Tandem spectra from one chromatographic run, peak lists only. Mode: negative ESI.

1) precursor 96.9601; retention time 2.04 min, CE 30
strong (>30%): 96.9602 78.9591

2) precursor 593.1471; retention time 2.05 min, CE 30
strong (>30%): 384.0781 265.0047 218.9986 221.0146
medium (5-30%): 323.0611 367.0515 338.0757 382.0648 381.1059 400.0252 128.0354 240.8837 175.0086

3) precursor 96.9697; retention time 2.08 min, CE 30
strong (>30%): 96.9695 78.9591

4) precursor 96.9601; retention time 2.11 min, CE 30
strong (>30%): 96.9601
medium (5-30%): 78.9590

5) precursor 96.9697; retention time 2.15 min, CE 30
strong (>30%): 96.9697 78.9591

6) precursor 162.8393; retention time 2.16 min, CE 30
strong (>30%): 162.8392
weak (<5%): 91.0552 59.0137 73.0294 74.0330 119.0505 147.0449

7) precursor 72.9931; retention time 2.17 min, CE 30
strong (>30%): 72.9932
medium (5-30%): 44.9982

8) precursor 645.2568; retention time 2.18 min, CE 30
strong (>30%): 645.2563 277.0864 128.0356
medium (5-30%): 78.9859 388.1207 238.1209 565.2650 344.1311
weak (<5%): 443.6950 308.1239 225.0894 203.2283

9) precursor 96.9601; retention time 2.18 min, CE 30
strong (>30%): 96.9601
medium (5-30%): 78.9590

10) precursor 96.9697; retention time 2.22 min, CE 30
strong (>30%): 96.9694 78.9590

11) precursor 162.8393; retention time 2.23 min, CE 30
strong (>30%): 162.8392
weak (<5%): 73.0296 91.0553 59.0138 74.0329

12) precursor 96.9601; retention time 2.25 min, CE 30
strong (>30%): 96.9603 78.9591

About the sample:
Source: Lacticaseibacillus casei
Mass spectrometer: Thermo Orbitrap Exploris 120
Method: negative ion mode, reversed phase
Time: 2 hours
Genotype: evolved strain
Material: bacterial cells
Medium: MRS
Treatment: hydrogen peroxide oxidative stress
Dose: 1.5 mM
Dataset: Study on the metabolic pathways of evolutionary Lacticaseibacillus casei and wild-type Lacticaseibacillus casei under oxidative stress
